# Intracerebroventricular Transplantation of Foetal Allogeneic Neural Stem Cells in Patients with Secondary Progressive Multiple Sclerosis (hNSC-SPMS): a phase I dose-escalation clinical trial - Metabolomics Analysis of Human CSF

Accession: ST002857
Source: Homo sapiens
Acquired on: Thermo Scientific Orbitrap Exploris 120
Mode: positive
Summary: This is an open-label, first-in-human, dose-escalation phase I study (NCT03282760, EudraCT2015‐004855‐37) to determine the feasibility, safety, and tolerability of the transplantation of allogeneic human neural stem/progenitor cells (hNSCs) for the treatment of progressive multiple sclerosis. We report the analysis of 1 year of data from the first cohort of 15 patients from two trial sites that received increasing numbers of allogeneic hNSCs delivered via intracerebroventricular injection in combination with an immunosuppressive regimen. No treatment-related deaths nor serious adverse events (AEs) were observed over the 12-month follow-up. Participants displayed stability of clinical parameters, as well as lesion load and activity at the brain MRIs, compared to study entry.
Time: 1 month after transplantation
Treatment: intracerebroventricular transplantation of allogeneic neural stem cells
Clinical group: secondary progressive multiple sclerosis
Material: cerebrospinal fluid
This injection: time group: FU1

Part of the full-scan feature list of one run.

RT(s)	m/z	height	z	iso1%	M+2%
200	145.9855	7.4e5	-	-	-
200	123.9645	4.5e5	-	-	-
200	686.1826	2.2e5	1	63	39
200	864.2667	1.6e5	1	52	-
200	691.1378	1.3e5	1	48	-
200	808.0763	1.3e5	-	-	-
200	145.9792	1.1e5	-	-	-
200	667.1764	1.1e5	-	-	-
200	67.0416	8.0e4	-	-	-
200	806.0608	7.7e4	-	-	-
200	313.2737	1.3e5	-	-	-
200	465.1277	1.0e5	-	-	-
200	88.1122	6.9e4	-	-	-
200	147.9774	6.4e4	-	-	-
200	110.5218	6.0e4	-	-	-
200	917.5313	5.8e4	-	-	-
201	780.1912	5.6e5	-	-	-
201	781.1914	4.5e5	1	71	38
201	693.1171	1.0e5	1	41	48
201	870.2230	7.7e4	-	-	-
201	140.0683	1.5e5	-	-	-
201	931.2027	7.0e4	-	-	-
201	778.5360	5.7e4	-	-	-
202	381.2976	7.6e5	1	21	-
202	739.6066	1.5e5	1	40	-
202	386.2752	1.0e5	2	65	-
202	449.2850	7.0e4	-	-	-
202	565.4293	5.3e4	2	70	-
202	248.1476	1.4e5	2	31	-
202	267.2683	5.6e4	-	-	-
203	341.3051	7.8e5	1	19	-
203	103.9554	2.9e5	-	-	-
203	845.1132	2.1e5	1	61	54
203	818.6043	5.2e4	-	-	-
203	873.1599	5.1e4	1	47	43
203	675.4235	2.4e5	1	41	-
203	373.0807	5.9e4	-	-	-
203	619.0987	2.5e5	1	45	35
203	614.1433	2.3e5	1	41	37
203	840.1579	9.0e4	1	79	75
